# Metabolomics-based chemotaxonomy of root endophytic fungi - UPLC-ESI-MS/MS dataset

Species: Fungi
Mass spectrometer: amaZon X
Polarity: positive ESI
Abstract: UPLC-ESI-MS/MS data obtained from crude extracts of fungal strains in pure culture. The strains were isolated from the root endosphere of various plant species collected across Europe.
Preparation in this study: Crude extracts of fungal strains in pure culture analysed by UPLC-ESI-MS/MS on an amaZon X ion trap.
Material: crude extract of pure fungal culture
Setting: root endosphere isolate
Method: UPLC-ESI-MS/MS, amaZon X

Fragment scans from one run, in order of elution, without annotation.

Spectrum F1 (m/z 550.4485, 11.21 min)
**abundant [over 33%]** 236.087
**less abundant [8 to 33%]** 541.077, 540.760, 531.325, 504.351, 303.221, 294.136, 238.203, 237.100
**low abundance [up to 8%]** 533.255, 533.013, 532.338, 522.409, 508.235, 505.423, 487.195, 272.157

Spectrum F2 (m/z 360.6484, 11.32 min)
**abundant [over 33%]** 268.270
**less abundant [8 to 33%]** 341.301, 269.281
**low abundance [up to 8%]** 342.178

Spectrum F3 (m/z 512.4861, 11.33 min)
**abundant [over 33%]** 495.291
**less abundant [8 to 33%]** 496.304, 327.191
**low abundance [up to 8%]** 494.211, 493.267, 389.244, 319.127, 301.170

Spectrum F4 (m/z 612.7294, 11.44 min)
**abundant [over 33%]** 501.384, 500.361
**less abundant [8 to 33%]** 597.306, 483.383, 482.342, 415.245
**low abundance [up to 8%]** 595.286, 593.214, 502.351

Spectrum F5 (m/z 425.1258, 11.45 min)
**abundant [over 33%]** 407.255, 337.183
**less abundant [8 to 33%]** 408.259, 406.239, 405.306, 389.253, 379.283, 319.187, 299.188, 283.113
**low abundance [up to 8%]** 355.197, 338.234, 335.177, 325.174, 309.124, 281.094, 240.165, 239.086, 231.184, 177.127

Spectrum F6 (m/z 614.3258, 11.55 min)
**abundant [over 33%]** 415.231
**less abundant [8 to 33%]** 598.317, 597.327, 500.279, 416.220, 327.169
**low abundance [up to 8%]** 501.387, 371.238, 221.082

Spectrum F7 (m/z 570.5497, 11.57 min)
**abundant [over 33%]** 371.205
**less abundant [8 to 33%]** 553.342, 372.208
**low abundance [up to 8%]** 554.381, 177.094

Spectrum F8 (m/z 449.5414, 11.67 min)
**abundant [over 33%]** 432.040, 431.124, 430.200, 429.157, 412.252, 411.160, 405.272, 296.079, 267.089
**less abundant [8 to 33%]** 433.202, 427.835, 417.053, 407.334, 402.835, 386.209, 324.104, 309.116, 297.002, 267.959, 237.178, 194.084, 177.053

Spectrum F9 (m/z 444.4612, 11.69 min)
**abundant [over 33%]** 427.242, 409.297
**less abundant [8 to 33%]** 410.271
**low abundance [up to 8%]** 428.119, 391.314, 285.162

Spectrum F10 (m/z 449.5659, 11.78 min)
**abundant [over 33%]** 433.246, 431.255
**less abundant [8 to 33%]** 432.115, 404.173, 403.194
**low abundance [up to 8%]** 413.215

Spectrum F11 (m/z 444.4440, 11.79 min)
**abundant [over 33%]** 427.241, 410.309, 409.234
**less abundant [8 to 33%]** 428.315, 426.263, 425.263, 407.263
**low abundance [up to 8%]** 426.895, 285.119

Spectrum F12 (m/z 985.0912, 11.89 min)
**abundant [over 33%]** 957.663, 956.706
**less abundant [8 to 33%]** 958.644, 899.645, 844.590, 843.610
**low abundance [up to 8%]** 966.662, 871.590, 870.532, 787.486, 786.553, 730.445, 673.415
